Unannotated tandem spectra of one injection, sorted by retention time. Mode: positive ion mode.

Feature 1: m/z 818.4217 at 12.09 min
59.049 = 3
72.876 = 2
100.961 = 2
113.869 = 3
168.849 = 2
200.215 = 2
201.124 = 29
237.269 = 2
299.239 = 2
350.193 = 3
401.240 = 5
473.207 = 3
491.221 = 3
538.794 = 3
641.262 = 3
668.972 = 3
732.283 = 3
809.737 = 8
818.418 = 100

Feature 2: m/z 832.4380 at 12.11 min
61.056 = 2
89.969 = 2
95.073 = 2
126.048 = 2
182.102 = 2
192.825 = 2
201.123 = 37
202.127 = 4
219.134 = 3
224.016 = 2
249.935 = 2
259.922 = 2
287.154 = 2
292.872 = 2
321.050 = 2
334.208 = 2
347.773 = 2
364.207 = 4
400.357 = 2
401.241 = 7
402.243 = 4
439.158 = 2
455.475 = 3
458.263 = 2
462.763 = 2
473.208 = 4
475.224 = 2
476.021 = 2
491.220 = 8
507.376 = 2
532.227 = 2
737.692 = 2
832.436 = 100

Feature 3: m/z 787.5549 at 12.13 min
84.081 = 6
183.113 = 5
201.123 = 100
202.127 = 4
283.129 = 4
391.255 = 27
397.306 = 34
398.310 = 4
401.239 = 24

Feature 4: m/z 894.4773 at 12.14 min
84.081 = 16
201.123 = 48
236.093 = 4
252.313 = 4
313.084 = 13
339.747 = 4
340.130 = 5
372.084 = 5
389.452 = 5
397.306 = 7
401.239 = 9
414.962 = 4
424.154 = 6
428.757 = 5
437.149 = 15
438.131 = 5
454.151 = 33
455.156 = 15
469.026 = 5
472.161 = 52
477.242 = 6
495.250 = 7
554.166 = 28
564.952 = 4
577.316 = 16
594.344 = 71
595.346 = 8
648.355 = 25
652.226 = 5
676.349 = 100
677.351 = 9
694.357 = 15
777.443 = 5
794.463 = 30
809.721 = 6
894.474 = 72

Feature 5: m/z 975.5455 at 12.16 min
163.073 = 9
177.088 = 48
201.123 = 9
207.099 = 60
223.131 = 4
237.110 = 5
239.125 = 17
253.141 = 17
269.136 = 32
283.151 = 100
301.162 = 8
313.163 = 8

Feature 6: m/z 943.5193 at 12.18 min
163.073 = 24
177.088 = 68
201.123 = 7
207.099 = 84
209.114 = 4
223.130 = 5
237.109 = 18
239.125 = 35
253.141 = 32
267.120 = 5
269.135 = 28
283.151 = 100
284.155 = 5
301.162 = 7
313.161 = 13
315.177 = 7
329.192 = 5
377.213 = 5
597.322 = 7

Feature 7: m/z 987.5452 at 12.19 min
177.088 = 58
207.099 = 70
239.125 = 5
253.141 = 5
269.135 = 22
283.151 = 100
301.162 = 6
329.193 = 4

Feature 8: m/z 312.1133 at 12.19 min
185.071 = 30
213.066 = 51
214.069 = 4
266.129 = 2
312.113 = 100

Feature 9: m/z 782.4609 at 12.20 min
84.081 = 19
184.073 = 26
201.123 = 97
231.079 = 4
351.112 = 6
361.243 = 26
401.240 = 18
423.322 = 21
454.151 = 11
455.477 = 5
469.238 = 4
539.376 = 7
540.380 = 5
568.328 = 18
582.344 = 26
621.380 = 6
664.347 = 7
782.455 = 100

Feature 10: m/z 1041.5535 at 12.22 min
177.088 = 26
201.124 = 6
207.099 = 22
269.136 = 7
283.151 = 31
337.159 = 66
369.188 = 6
381.185 = 9
413.214 = 6
622.304 = 7
651.333 = 8
663.332 = 7
681.344 = 9
683.356 = 11
695.356 = 32
697.370 = 9
727.382 = 79
728.385 = 11
1009.526 = 6
1041.553 = 100

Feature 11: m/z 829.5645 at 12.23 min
84.081 = 7
183.113 = 6
187.108 = 12
201.123 = 100
202.127 = 5
205.118 = 11
219.134 = 8
301.139 = 5
387.224 = 10
401.239 = 30
405.235 = 36
411.322 = 13
419.250 = 11
425.337 = 36
426.341 = 5

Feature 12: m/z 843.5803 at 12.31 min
84.081 = 7
183.113 = 5
201.123 = 100
202.127 = 4
219.134 = 23
301.139 = 7
401.239 = 35
419.250 = 38
425.337 = 40
426.341 = 5

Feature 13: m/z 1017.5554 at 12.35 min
177.088 = 66
201.123 = 23
207.099 = 77
239.125 = 5
253.141 = 11
269.136 = 38
283.151 = 100
301.162 = 5
329.193 = 12
391.198 = 5
392.201 = 4
592.316 = 5

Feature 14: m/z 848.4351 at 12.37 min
80.875 = 3
113.868 = 4
145.848 = 3
201.123 = 41
202.127 = 13
203.128 = 4
204.131 = 4
207.099 = 3
219.917 = 3
224.146 = 3
251.067 = 3
267.063 = 3
280.973 = 4
369.385 = 4
392.215 = 4
401.241 = 14
459.193 = 4
469.053 = 4
477.204 = 6
507.195 = 4
554.311 = 5
571.939 = 4
622.260 = 4
802.389 = 32
803.390 = 5
804.440 = 4
848.428 = 100

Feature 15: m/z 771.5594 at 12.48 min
84.081 = 6
183.113 = 5
201.123 = 100
283.129 = 5
347.228 = 31
361.244 = 5
401.240 = 25
425.338 = 28
469.352 = 4

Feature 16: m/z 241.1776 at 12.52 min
200.201 = 24
201.123 = 2
201.204 = 1
241.178 = 100

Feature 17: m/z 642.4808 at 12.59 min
84.081 = 5
201.123 = 100
202.127 = 5
218.150 = 39
283.129 = 5
300.155 = 6
425.338 = 31
426.341 = 4

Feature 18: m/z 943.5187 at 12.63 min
177.088 = 70
207.099 = 81
239.125 = 9
253.141 = 11
269.135 = 28
283.151 = 100
284.155 = 5
301.162 = 7
345.187 = 5
377.214 = 5
597.321 = 13

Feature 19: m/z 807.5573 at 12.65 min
60.017 = 1
89.060 = 2
89.968 = 3
111.911 = 2
113.865 = 3
201.123 = 36
209.792 = 2
274.921 = 2
290.950 = 2
326.116 = 2
365.215 = 16
397.305 = 4
401.242 = 9
411.325 = 3
425.339 = 4
455.465 = 2
565.331 = 3
743.923 = 3
807.557 = 100

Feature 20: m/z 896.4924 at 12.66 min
201.123 = 14
255.043 = 8
313.085 = 9
393.159 = 5
419.138 = 5
424.154 = 15
437.124 = 10
437.150 = 21
438.132 = 10
454.152 = 38
455.158 = 10
472.161 = 42
481.271 = 4
497.266 = 5
514.271 = 4
554.166 = 27
579.333 = 15
596.360 = 59
597.362 = 12
650.368 = 23
678.365 = 100
679.368 = 16
696.374 = 9
778.465 = 4
796.476 = 25
878.481 = 10
896.492 = 77

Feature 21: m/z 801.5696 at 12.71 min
84.081 = 7
183.113 = 5
201.123 = 100
202.127 = 5
283.129 = 5
391.255 = 26
401.240 = 23
411.322 = 34
412.325 = 4

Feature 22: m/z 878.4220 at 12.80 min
109.923 = 2
143.170 = 2
152.910 = 2
201.124 = 12
319.999 = 2
425.339 = 3
476.573 = 3
489.183 = 8
491.198 = 4
507.193 = 13
706.299 = 8
708.024 = 2
731.317 = 4
809.732 = 3
832.381 = 20
833.374 = 3
878.421 = 100

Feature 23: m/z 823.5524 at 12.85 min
183.113 = 5
201.123 = 100
369.248 = 5
395.227 = 14
401.239 = 18
411.322 = 21
413.239 = 5
823.552 = 51

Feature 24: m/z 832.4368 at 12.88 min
62.969 = 4
72.876 = 6
83.055 = 4
84.081 = 5
87.942 = 4
89.972 = 4
91.876 = 4
113.873 = 5
133.086 = 9
146.982 = 5
188.864 = 4
201.123 = 48
255.995 = 4
292.706 = 5
384.005 = 6
398.300 = 5
515.496 = 5
623.441 = 6
809.761 = 7
832.435 = 100

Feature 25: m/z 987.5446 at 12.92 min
177.088 = 86
207.099 = 93
237.109 = 4
239.125 = 5
253.141 = 12
269.135 = 23
283.151 = 100
284.155 = 5
301.162 = 5
329.193 = 6
377.214 = 4
597.321 = 5

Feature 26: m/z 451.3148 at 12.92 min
351.297 = 44
352.301 = 5
451.314 = 100

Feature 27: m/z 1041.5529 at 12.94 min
177.088 = 4
337.159 = 8
381.187 = 4
413.214 = 4
619.305 = 3
651.330 = 62
652.331 = 7
681.342 = 4
683.355 = 24
695.355 = 12
727.382 = 17
1009.528 = 8
1041.552 = 100

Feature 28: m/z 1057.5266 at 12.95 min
94.924 = 1
113.868 = 1
162.959 = 1
281.097 = 1
283.153 = 1
298.240 = 1
389.335 = 1
431.249 = 1
455.475 = 1
476.223 = 1
595.349 = 1
628.151 = 1
667.304 = 11
668.302 = 1
681.341 = 1
697.317 = 1
699.330 = 11
700.334 = 1
711.336 = 1
743.356 = 5
744.360 = 1
910.927 = 1
1057.527 = 100

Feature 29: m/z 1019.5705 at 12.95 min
177.088 = 63
178.092 = 6
207.099 = 65
208.103 = 11
253.141 = 15
269.135 = 25
283.151 = 100
284.155 = 21
329.193 = 10

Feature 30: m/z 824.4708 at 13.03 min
72.875 = 5
111.062 = 6
201.123 = 54
331.284 = 7
372.708 = 7
379.143 = 12
397.153 = 47
401.240 = 10
414.157 = 46
467.258 = 8
582.342 = 31
602.899 = 7
664.349 = 10
789.755 = 7
824.468 = 100

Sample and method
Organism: Micromonospora chokoriensis
Mass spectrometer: Q Exactive
Extract: Bligh and Dyer extraction, lower layer, methanol reconstituted
Medium: A1 agar
Method: Q Exactive
Data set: Micromonospora DesFerrioxamines
Tags: Micromonospora, Desferrioxamine, Ferrioxamine
